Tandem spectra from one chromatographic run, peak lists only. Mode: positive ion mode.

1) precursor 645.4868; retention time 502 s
mz: [129.992,147.114,148.113,189.162,240.957,279.100,289.256,291.121,327.184,331.881,348.183,367.147,390.939,391.219,642.429,642.934,643.411,645.495]
h: [0.13,0.11,0.10,0.13,0.11,0.12,0.10,0.10,0.10,0.10,0.12,0.11,0.10,0.11,0.32,0.12,0.18,1.00]

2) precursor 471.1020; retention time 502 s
mz: [107.968,116.049,130.006,145.936,172.091,172.116,173.122,190.047,222.011,224.879,238.980,282.991,311.220,317.753,331.160,429.283,468.313,469.387]
h: [0.21,0.18,0.19,0.18,0.19,1.00,0.22,0.20,0.20,0.28,0.25,0.27,0.18,0.26,0.19,0.20,0.19,0.73]

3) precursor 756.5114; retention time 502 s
mz: [317.063,449.151,507.190,524.225,574.244,632.426,685.437,686.439,687.449,695.348,696.346,697.350,710.384,711.382,712.386,713.385,713.856,714.390]
h: [0.03,0.04,0.03,0.04,0.03,0.04,0.15,0.09,0.08,0.08,0.14,0.05,0.03,0.35,1.00,0.27,0.03,0.04]

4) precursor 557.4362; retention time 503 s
mz: [133.982,229.001,233.903,270.980,289.164,311.293,388.221,441.292,458.736,463.193,467.374,513.374,514.380,537.742,554.850,554.921,555.355,557.442]
h: [0.05,0.06,0.05,0.05,0.05,0.06,0.06,0.06,0.06,0.06,0.05,0.05,0.06,0.05,0.06,0.06,0.11,1.00]

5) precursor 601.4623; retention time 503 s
mz: [158.971,226.949,240.966,294.099,311.332,321.139,355.131,359.733,366.224,439.316,553.056,566.789,583.432,598.399,598.902,599.401,599.465,601.464]
h: [0.13,0.08,0.09,0.08,0.08,0.08,0.08,0.10,0.08,0.08,0.09,0.12,0.09,0.19,0.17,0.09,0.08,1.00]

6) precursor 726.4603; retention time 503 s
mz: [685.437,686.440,687.444,688.443]
h: [1.00,0.43,0.11,0.02]

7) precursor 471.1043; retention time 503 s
mz: [116.051,130.063,172.119,173.120,204.084,210.070,214.947,259.122,279.306,285.026,288.052,288.792,406.220,429.382,443.146,467.499,469.393,471.106]
h: [0.98,0.32,1.00,0.43,0.24,0.28,0.21,0.21,0.30,0.27,0.24,0.21,0.22,0.21,0.21,0.21,0.44,0.35]

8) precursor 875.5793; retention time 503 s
mz: [211.128,212.139,213.141,214.139,215.096,217.105,226.953,261.112,265.968,277.105,305.105,316.164,588.357,685.419,701.466,815.565,872.623,875.583]
h: [0.16,0.11,0.22,0.18,0.14,1.00,0.13,0.11,0.13,0.13,0.11,0.11,0.10,0.10,0.10,0.16,0.16,0.33]

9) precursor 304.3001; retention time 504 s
mz: [212.235,213.247,256.253,262.142]
h: [1.00,0.24,0.28,0.21]

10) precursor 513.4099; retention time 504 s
mz: [115.020,122.097,164.105,167.931,172.111,213.014,243.944,266.013,281.172,296.168,313.129,427.306,430.381,510.853,511.346,511.392,511.833,513.411]
h: [0.06,0.07,0.06,0.08,0.08,0.06,0.07,0.06,0.06,0.08,0.06,0.09,0.08,0.08,0.07,0.06,0.06,1.00]

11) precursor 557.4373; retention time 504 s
mz: [135.002,142.934,184.889,233.109,265.968,293.212,311.285,315.185,336.158,343.193,422.273,482.079,489.298,492.323,554.369,554.871,555.882,557.438]
h: [0.34,0.23,0.50,0.27,0.25,0.25,0.27,0.27,0.30,0.38,0.24,0.27,0.30,0.32,0.23,0.56,0.28,1.00]

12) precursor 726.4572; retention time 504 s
mz: [685.436,686.438,687.441,688.444,703.439]
h: [1.00,0.44,0.11,0.03,0.01]

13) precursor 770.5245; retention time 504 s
mz: [108.019,108.081,109.078,173.019,175.963,188.099,226.951,247.059,286.968,322.092,365.805,417.016,439.779,495.267,551.356,685.432,686.458,687.433]
h: [0.14,1.00,0.31,0.06,0.07,0.06,0.18,0.07,0.07,0.06,0.07,0.09,0.07,0.10,0.10,0.14,0.06,0.13]

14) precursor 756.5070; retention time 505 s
mz: [387.201,388.225,473.160,656.313,680.330,685.437,686.439,687.430,687.451,695.352,696.348,697.355,711.380,712.383,713.387,714.379,715.403,754.982]
h: [0.04,0.04,0.05,0.07,0.04,0.21,0.09,0.05,0.05,0.10,0.09,0.08,0.30,1.00,0.34,0.12,0.07,0.04]

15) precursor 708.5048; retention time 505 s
mz: [229.860,243.938,299.127,307.107,361.229,383.142,439.206,495.269,496.277,551.326,552.328,559.322,607.391,608.401,688.479,693.331,705.473,708.495]
h: [0.21,0.21,0.19,0.35,0.20,0.51,0.56,1.00,0.36,0.72,0.46,0.25,0.44,0.25,0.27,0.22,0.22,0.26]

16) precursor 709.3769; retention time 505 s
mz: [331.146,383.151,439.207,440.207,440.247,495.267,496.282,520.838,551.331,607.385,608.391,609.365,663.440,705.802,706.151,707.454,707.469,709.369]
h: [0.23,0.41,0.62,0.30,0.44,0.57,0.36,0.22,1.00,0.26,0.29,0.22,0.26,0.23,0.25,0.25,0.25,0.44]

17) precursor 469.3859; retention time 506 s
mz: [116.056,119.046,129.981,172.117,173.115,197.973,198.957,265.959,286.036,300.348,358.165,364.221,368.392,378.267,403.722,426.789,467.320,469.387]
h: [0.37,0.09,0.11,0.80,0.24,0.09,0.14,0.15,0.14,0.13,0.10,0.12,0.15,0.12,0.19,0.18,0.21,1.00]

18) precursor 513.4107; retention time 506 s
mz: [116.047,122.110,157.081,158.957,172.867,174.007,174.126,209.950,241.047,269.237,312.165,330.140,363.355,440.235,466.416,506.073,510.826,513.415]
h: [0.20,0.23,0.25,0.22,0.21,0.17,0.19,0.18,0.06,0.19,0.12,0.18,0.31,0.13,0.04,0.09,0.24,1.00]

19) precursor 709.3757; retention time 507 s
mz: [226.959,371.166,383.146,439.206,440.210,495.270,496.264,497.269,551.340,607.400,608.406,663.460,687.460,687.507,688.493,695.382,707.456,709.373]
h: [0.31,0.35,0.42,0.95,0.32,1.00,0.37,0.34,0.50,0.64,0.32,0.36,0.35,0.30,0.43,0.32,0.37,0.52]

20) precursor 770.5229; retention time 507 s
mz: [106.072,108.081,109.046,109.078,135.017,141.054,179.002,226.956,264.934,265.112,360.319,392.090,439.228,440.205,469.331,495.272,685.442,686.441]
h: [0.05,1.00,0.05,0.15,0.09,0.05,0.08,0.10,0.05,0.05,0.05,0.05,0.06,0.05,0.05,0.06,0.11,0.07]

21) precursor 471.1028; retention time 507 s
mz: [107.966,116.052,128.141,134.049,149.108,168.184,172.117,173.117,188.042,217.107,244.146,263.882,286.022,288.025,361.272,385.181,397.262,469.387]
h: [0.22,0.29,0.30,0.34,0.23,0.24,1.00,0.26,0.28,0.24,0.23,0.28,0.24,0.45,0.22,0.24,0.26,0.65]

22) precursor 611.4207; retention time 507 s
mz: [95.086,139.075,158.965,168.112,184.887,206.114,221.090,226.961,227.204,252.871,262.165,279.207,299.955,478.420,488.331,537.258,606.349,611.426]
h: [0.10,0.09,0.18,0.09,0.10,0.10,0.10,0.09,0.09,0.09,0.13,0.09,0.10,0.09,0.09,0.10,0.10,1.00]

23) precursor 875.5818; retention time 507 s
mz: [158.963,173.121,173.173,194.199,211.125,213.138,214.107,214.143,214.247,217.106,218.108,218.158,259.093,265.959,277.111,323.119,362.938,760.518]
h: [0.08,0.08,0.07,0.08,0.10,0.20,0.08,0.08,0.12,1.00,0.18,0.08,0.08,0.13,0.12,0.08,0.09,0.08]

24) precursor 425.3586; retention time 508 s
mz: [173.137,184.889,191.148,197.072,200.885,215.062,217.201,265.041,275.125,292.086,345.658,358.146,363.215,395.213,397.273,420.856,422.949,425.363]
h: [0.23,0.37,0.39,0.39,0.19,0.37,0.43,0.43,0.27,0.18,0.40,0.30,0.31,0.37,0.26,0.21,0.17,1.00]

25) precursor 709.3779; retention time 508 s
mz: [226.950,439.205,440.194,440.210,495.265,496.274,551.333,552.338,607.386,608.399,609.428,664.452,687.470,688.463,695.345,706.475,707.480,709.377]
h: [0.21,0.61,0.37,0.24,0.84,0.37,0.47,0.57,0.45,0.18,0.20,0.34,0.36,0.20,0.26,0.33,0.43,1.00]

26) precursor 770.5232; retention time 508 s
mz: [108.082,109.079,111.880,112.053,129.999,158.964,209.122,221.965,226.952,329.246,332.152,430.909,438.769,439.206,496.268,564.166,685.432,702.403]
h: [1.00,0.16,0.10,0.11,0.12,0.10,0.11,0.10,0.39,0.10,0.10,0.11,0.16,0.17,0.13,0.10,0.26,0.10]

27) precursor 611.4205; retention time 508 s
mz: [120.991,129.988,215.967,234.896,252.883,255.231,273.110,281.047,284.250,285.012,309.242,355.198,449.950,479.172,573.303,607.916,609.353,611.425]
h: [0.13,0.10,0.11,0.10,0.14,0.12,0.10,0.11,0.12,0.10,0.11,0.13,0.11,0.13,0.11,0.13,0.13,1.00]

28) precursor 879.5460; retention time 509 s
mz: [120.896,168.067,212.126,213.141,214.148,215.126,216.144,216.197,217.059,217.105,218.109,226.948,260.107,305.107,471.105,875.546,876.584,877.592]
h: [0.04,0.04,0.06,0.11,0.06,0.05,0.05,0.05,0.08,1.00,0.26,0.05,0.04,0.06,0.05,0.05,0.07,0.08]

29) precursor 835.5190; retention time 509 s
mz: [123.139,142.053,147.003,149.105,153.115,158.967,170.088,172.111,173.080,174.079,174.156,175.123,176.138,357.151,374.917,685.432,686.433,687.470]
h: [0.07,0.08,0.10,0.08,0.08,0.08,0.08,0.17,1.00,0.12,0.07,0.39,0.11,0.09,0.07,0.12,0.13,0.07]

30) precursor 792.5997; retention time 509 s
mz: [130.159,131.167,158.968,207.095,216.918,407.235,439.205,577.361,641.309,677.412,685.438,695.343,696.341,709.383,711.386,756.511,789.539,790.526]
h: [1.00,0.21,0.14,0.13,0.22,0.14,0.21,0.12,0.12,0.14,0.13,0.12,0.12,0.24,0.12,0.14,0.27,0.19]

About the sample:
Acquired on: maXis
Run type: standard
Method: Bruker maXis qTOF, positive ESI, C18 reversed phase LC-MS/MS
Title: NIH Natural Products Library
